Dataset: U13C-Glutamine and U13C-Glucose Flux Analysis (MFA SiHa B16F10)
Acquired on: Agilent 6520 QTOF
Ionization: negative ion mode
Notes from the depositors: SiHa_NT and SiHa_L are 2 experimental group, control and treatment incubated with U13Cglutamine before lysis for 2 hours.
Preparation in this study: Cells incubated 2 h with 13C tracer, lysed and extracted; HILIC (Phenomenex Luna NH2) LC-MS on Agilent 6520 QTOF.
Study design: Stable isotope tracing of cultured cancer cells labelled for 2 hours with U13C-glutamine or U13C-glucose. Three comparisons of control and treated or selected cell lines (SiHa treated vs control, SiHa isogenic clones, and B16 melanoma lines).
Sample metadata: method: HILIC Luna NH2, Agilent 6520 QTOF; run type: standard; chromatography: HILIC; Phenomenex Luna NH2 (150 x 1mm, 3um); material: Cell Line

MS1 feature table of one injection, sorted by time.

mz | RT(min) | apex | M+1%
659.197 | 27.66 | 1.2e3 | -
603.071 | 27.68 | 1.7e3 | -
306.154 | 27.68 | 1.2e3 | -
564.339 | 27.68 | 1.1e3 | -
468.160 | 27.70 | 2.3e3 | -
235.115 | 27.70 | 1.5e3 | -
481.169 | 27.70 | 1.0e3 | -
531.309 | 27.70 | 1.0e3 | -
507.285 | 27.70 | 9.7e2 | -
320.168 | 27.71 | 1.5e3 | -
463.274 | 27.71 | 1.5e3 | -
491.303 | 27.71 | 1.4e3 | -
209.073 | 27.73 | 1.9e3 | -
420.232 | 27.73 | 1.3e3 | -
546.120 | 27.73 | 1.3e3 | -
311.123 | 27.75 | 2.1e3 | -
563.201 | 27.75 | 2.0e3 | 51
447.274 | 27.75 | 1.8e3 | -
564.208 | 27.75 | 1.2e3 | -
234.086 | 27.75 | 1.1e3 | -
419.088 | 27.75 | 1.0e3 | -
539.150 | 27.76 | 1.6e3 | -
305.214 | 27.78 | 1.3e3 | -
233.051 | 27.78 | 1.1e3 | -
319.152 | 27.80 | 1.2e3 | -
483.300 | 27.80 | 1.0e3 | -
487.285 | 27.81 | 1.1e3 | -
265.007 | 27.83 | 1.5e3 | -
491.299 | 27.83 | 1.4e3 | -
459.297 | 27.83 | 1.2e3 | -
319.146 | 27.83 | 1.2e3 | -
250.082 | 27.83 | 1.1e3 | -
168.967 | 27.83 | 1.0e3 | -
312.118 | 27.83 | 9.7e2 | -
430.972 | 27.83 | 9.6e2 | -
436.975 | 27.85 | 1.6e3 | -
701.385 | 27.85 | 1.1e3 | 59
245.197 | 27.85 | 9.8e2 | -
311.117 | 27.86 | 1.3e3 | -
254.029 | 27.86 | 1.1e3 | -
448.263 | 27.88 | 1.8e3 | -
120.031 | 27.88 | 1.1e3 | -
61.993 | 27.88 | 1.0e3 | -
444.251 | 27.88 | 1.0e3 | -
286.917 | 27.90 | 2.1e3 | -
263.106 | 27.90 | 1.8e3 | -
433.143 | 27.90 | 1.4e3 | -
519.322 | 27.90 | 1.2e3 | -
272.103 | 27.91 | 1.8e3 | -
345.093 | 27.91 | 1.3e3 | -
234.082 | 27.91 | 1.1e3 | -
487.290 | 27.91 | 1.1e3 | -
363.207 | 27.91 | 1.0e3 | -
268.092 | 27.91 | 9.8e2 | -
463.266 | 27.93 | 1.4e3 | -
503.293 | 27.93 | 1.1e3 | -
249.037 | 27.93 | 1.0e3 | -
452.247 | 27.93 | 1.0e3 | -
304.175 | 27.95 | 1.3e3 | -
217.103 | 27.95 | 1.1e3 | -
461.286 | 27.96 | 1.6e3 | -
446.263 | 27.96 | 1.3e3 | -
367.249 | 27.96 | 1.2e3 | -
517.309 | 27.96 | 1.0e3 | -
460.277 | 27.98 | 1.1e3 | -
277.124 | 28.00 | 2.0e3 | -
353.143 | 28.00 | 1.5e3 | -
270.945 | 28.00 | 1.3e3 | -
220.068 | 28.00 | 1.3e3 | -
521.318 | 28.00 | 1.0e3 | -
351.104 | 28.00 | 1.0e3 | -
235.182 | 28.01 | 2.2e3 | -
335.906 | 28.01 | 1.6e3 | -
337.905 | 28.01 | 1.3e3 | -
462.272 | 28.01 | 9.7e2 | -
290.062 | 28.03 | 1.4e3 | -
220.070 | 28.03 | 1.3e3 | -
433.270 | 28.03 | 1.2e3 | -
483.304 | 28.03 | 1.2e3 | -
379.198 | 28.03 | 1.1e3 | -
304.065 | 28.03 | 9.8e2 | -
313.254 | 28.03 | 9.7e2 | -
403.209 | 28.03 | 9.7e2 | -
205.163 | 28.05 | 1.7e3 | -
477.281 | 28.05 | 1.3e3 | -
735.380 | 28.05 | 1.1e3 | -
133.001 | 28.05 | 1.1e3 | -
305.204 | 28.05 | 1.1e3 | -
436.972 | 28.06 | 2.2e3 | -
469.229 | 28.06 | 1.6e3 | -
338.900 | 28.06 | 1.2e3 | -
327.022 | 28.06 | 1.1e3 | -
459.302 | 28.06 | 1.1e3 | -
319.147 | 28.06 | 1.0e3 | -
519.326 | 28.08 | 1.6e3 | -
514.949 | 28.08 | 1.3e3 | -
345.016 | 28.10 | 2.3e3 | -
232.068 | 28.10 | 1.0e3 | -
225.045 | 28.11 | 1.3e3 | -
234.081 | 28.11 | 1.3e3 | -
